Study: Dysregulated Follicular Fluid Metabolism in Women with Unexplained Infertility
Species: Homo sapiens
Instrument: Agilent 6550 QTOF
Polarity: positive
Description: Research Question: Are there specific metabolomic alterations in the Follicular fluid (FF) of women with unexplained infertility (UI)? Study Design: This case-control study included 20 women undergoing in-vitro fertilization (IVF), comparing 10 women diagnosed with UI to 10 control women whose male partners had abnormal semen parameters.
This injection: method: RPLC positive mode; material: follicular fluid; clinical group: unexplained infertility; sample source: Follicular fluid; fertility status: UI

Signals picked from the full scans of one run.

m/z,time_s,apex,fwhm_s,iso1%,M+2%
143.1060,129,2.6e3,25,-,-
172.0958,129,1.4e3,22,-,-
313.1599,129,1.1e3,27,-,-
172.1325,129,8.9e2,29,-,-
264.1330,129,8.4e2,17,-,-
207.0770,129,6.5e2,65,-,-
251.1013,129,6.1e2,37,-,-
191.1412,129,5.3e2,40,-,-
101.1050,129,5.1e2,16,-,-
196.0399,129,5.0e2,15,-,-
172.9881,129,4.4e2,33,-,-
189.9909,129,4.3e2,12,-,-
155.0365,129,4.0e2,22,-,-
125.0956,131,6.4e3,28,-,-
252.1425,131,5.6e3,12,-,-
190.0854,131,4.3e3,42,-,-
132.0780,131,2.7e3,40,-,-
157.0838,131,2.3e3,35,-,-
197.0047,131,1.3e3,178,-,-
255.1438,131,1.1e3,17,-,-
119.0595,131,1.0e3,33,-,-
222.1127,131,9.9e2,61,-,-
209.0765,131,8.5e2,39,-,-
186.0666,131,8.5e2,35,-,-
243.1313,131,6.7e2,53,-,-
232.1251,131,6.4e2,15,-,-
244.1176,131,6.4e2,40,-,-
297.1375,131,6.3e2,45,-,-
227.0784,131,5.8e2,20,-,-
172.0167,131,5.8e2,166,-,-
315.1460,131,5.5e2,21,-,-
133.9273,131,5.0e2,68,-,-
245.1852,131,4.2e2,9,-,-
278.1562,131,3.3e2,20,-,-
299.0946,131,3.1e2,17,-,-
103.0935,131,3.1e2,28,-,-
123.0797,133,8.8e3,61,-,-
125.0596,133,3.1e3,22,-,-
136.0742,133,3.1e3,64,-,-
102.0546,133,2.8e3,14,-,-
271.1144,133,2.2e3,19,-,-
235.0701,133,2.0e3,17,-,-
323.0933,133,1.9e3,17,-,-
170.0201,133,1.6e3,19,-,-
188.1269,133,1.5e3,22,-,-
254.1593,133,1.5e3,21,-,-
291.1206,133,1.4e3,19,-,-
115.0734,133,1.4e3,35,-,-
171.1002,133,1.3e3,36,-,-
210.1120,133,1.3e3,100,-,-
229.0972,133,1.3e3,32,-,-
156.0758,133,1.3e3,48,-,-
227.1287,133,1.2e3,64,-,-
110.0966,133,1.2e3,17,-,-
134.1165,133,1.2e3,14,-,-
119.0529,133,1.2e3,19,-,-
267.1213,133,1.1e3,53,-,-
294.1894,133,9.6e2,19,-,-
287.0884,133,9.5e2,19,-,-
182.1166,133,9.1e2,67,-,-
249.0853,133,8.4e2,21,-,-
224.0908,133,8.3e2,25,-,-
198.1164,133,8.1e2,19,-,-
263.1361,133,7.5e2,14,-,-
293.1172,133,7.2e2,14,-,-
173.1320,133,7.2e2,28,-,-
285.1306,133,6.2e2,22,-,-
272.1483,133,6.1e2,32,-,-
230.1002,133,5.8e2,53,-,-
237.1156,133,5.7e2,22,-,-
160.0519,133,5.1e2,82,-,-
230.0809,133,4.2e2,22,-,-
198.0549,133,3.9e2,36,-,-
247.1072,136,6.4e3,41,-,-
183.0987,136,5.5e3,25,-,-
128.0701,136,4.7e3,20,-,-
124.0758,136,3.7e3,24,-,-
166.0711,136,3.7e3,40,-,-
170.0802,136,3.4e3,18,-,-
171.0621,136,2.8e3,22,-,-
163.0374,136,2.6e3,22,-,-
245.0983,136,2.2e3,22,-,-
151.0831,136,1.9e3,44,-,-
234.0738,136,1.8e3,17,-,-
167.0750,136,1.4e3,26,-,-
225.1131,136,1.4e3,45,-,-
236.0709,136,1.3e3,12,-,-
237.0676,136,1.1e3,12,-,-
223.1316,136,1.1e3,19,-,-
172.0737,136,1.0e3,42,-,-
228.1234,136,9.0e2,46,-,-
177.0895,136,8.0e2,48,-,-
253.1068,136,7.9e2,10,-,-
283.1208,136,7.7e2,12,-,-
238.1064,136,7.6e2,62,-,-
265.1062,136,7.2e2,16,-,-
206.1362,136,6.3e2,22,-,-
295.1169,136,6.3e2,16,-,-
337.1243,136,5.9e2,53,-,-
205.0491,136,5.8e2,40,-,-
